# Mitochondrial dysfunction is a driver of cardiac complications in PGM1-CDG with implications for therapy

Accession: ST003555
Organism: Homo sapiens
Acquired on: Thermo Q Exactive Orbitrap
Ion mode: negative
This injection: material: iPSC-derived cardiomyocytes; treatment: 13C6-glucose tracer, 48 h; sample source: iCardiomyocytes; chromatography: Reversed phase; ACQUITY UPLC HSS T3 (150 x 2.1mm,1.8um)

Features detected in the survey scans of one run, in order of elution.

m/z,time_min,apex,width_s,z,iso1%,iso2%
129.032,9.24,2.3e6,9,1,7,-
116.929,9.26,1.6e7,3,-,-,-
287.052,9.26,4.0e6,14,-,-,-
232.914,9.26,1.1e6,14,-,-,-
257.078,9.27,9.2e6,11,1,12,-
103.040,9.27,6.2e6,10,-,-,-
233.915,9.27,5.5e5,15,-,-,-
240.049,9.28,9.3e6,12,1,9,2
185.012,9.28,1.6e6,23,-,-,-
234.914,9.28,1.5e6,14,-,-,-
273.986,9.28,8.0e5,10,-,-,-
276.925,9.28,6.1e5,14,-,-,-
111.020,9.28,1.1e6,21,-,-,-
164.012,9.29,6.0e6,15,-,-,-
231.915,9.29,9.7e5,14,-,-,-
228.916,9.29,8.2e5,14,-,-,-
279.059,9.30,2.8e6,9,1,14,-
166.009,9.30,2.4e6,21,-,-,-
388.064,9.30,5.6e5,9,-,-,-
115.921,9.31,1.5e7,5,-,-,-
141.017,9.31,1.3e7,7,-,-,-
247.994,9.31,3.5e6,12,1,6,-
356.998,9.31,1.2e6,28,-,-,-
205.963,9.31,9.8e5,25,-,-,-
236.916,9.31,5.3e5,17,-,-,-
230.914,9.31,5.2e5,13,-,-,-
244.974,9.31,5.2e5,9,-,-,-
141.017,9.32,1.7e7,5,-,-,-
224.023,9.32,1.4e6,9,-,-,-
119.035,9.33,7.1e6,46,-,-,-
210.038,9.33,4.9e6,9,1,8,-
203.067,9.33,1.6e6,11,1,10,-
187.991,9.33,5.6e5,9,-,-,-
78.959,9.34,8.7e6,46,-,-,-
185.994,9.34,2.0e6,9,-,-,-
243.976,9.34,6.6e5,9,-,-,-
238.033,9.34,5.5e5,8,-,-,-
103.040,9.37,1.4e7,6,-,-,-
171.006,9.37,6.8e6,13,1,3,-
341.024,9.37,5.5e5,12,-,-,-
206.961,9.37,4.7e5,25,-,-,-
171.028,9.38,7.9e6,25,1,6,-
208.983,9.38,4.5e6,22,1,4,-
204.965,9.38,1.3e6,25,-,-,-
215.054,9.38,8.8e5,18,-,-,-
132.030,9.38,6.4e5,113,-,-,-
146.983,9.39,2.0e6,32,-,-,-
129.039,9.40,7.8e6,3,-,-,-
253.030,9.40,5.3e5,21,-,-,-
300.048,9.41,5.9e5,19,-,-,-
189.864,9.42,5.2e5,17,-,-,-
130.944,9.43,8.2e6,17,-,-,-
154.928,9.43,2.3e6,18,-,-,-
103.040,9.44,1.4e7,5,-,-,-
216.928,9.44,2.1e6,21,-,-,-
210.931,9.44,6.3e5,26,-,-,-
212.910,9.45,6.6e5,37,-,-,-
235.973,9.46,4.9e6,52,-,-,-
199.022,9.46,1.5e6,40,-,-,-
213.908,9.46,1.1e6,36,-,-,-
298.142,9.46,8.6e5,33,-,-,-
156.925,9.46,7.8e5,17,-,-,-
210.090,9.46,5.0e5,22,-,-,-
234.976,9.47,8.8e6,45,-,-,-
217.003,9.47,1.4e6,64,-,-,-
116.972,9.47,1.2e6,22,-,-,-
211.929,9.47,8.4e5,18,-,-,-
280.168,9.47,7.3e5,38,-,-,-
208.950,9.47,6.5e5,44,-,-,-
103.040,9.51,1.4e7,2,-,-,-
80.917,9.51,1.7e6,13,-,-,-
99.009,9.51,9.9e5,30,-,-,-
130.944,9.52,8.8e6,10,-,-,-
194.095,9.52,2.2e6,36,1,11,33
78.919,9.52,1.3e6,13,-,-,-
238.969,9.52,5.0e5,40,-,-,-
87.009,9.53,1.6e7,3,-,-,-
103.040,9.53,1.5e7,2,-,-,-
236.971,9.54,3.5e6,44,-,-,-
87.009,9.56,1.5e7,3,-,-,-
99.009,9.58,8.9e5,4,-,-,-
524.013,9.59,5.0e5,22,-,-,-
176.056,9.60,6.9e5,14,-,-,-
87.009,9.61,1.6e7,4,-,-,-
99.009,9.61,1.0e6,3,-,-,-
364.034,9.65,5.9e5,20,-,-,-
235.979,9.65,5.8e5,42,-,-,-
100.004,9.65,5.8e5,102,-,-,-
306.067,9.66,2.1e6,10,-,-,-
127.015,9.66,4.7e5,150,-,-,-
406.049,9.68,5.1e5,17,-,-,-
733.118,9.69,9.0e5,16,1,32,-
322.071,9.69,8.7e5,17,-,-,-
426.035,9.70,2.3e6,22,1,12,-
307.074,9.70,2.0e6,14,-,-,-
711.136,9.70,1.2e6,13,1,23,-
657.124,9.70,4.8e5,16,-,-,-
404.053,9.71,1.2e7,18,1,11,-
613.161,9.71,1.0e7,11,1,24,9
217.083,9.71,5.7e6,16,1,9,-
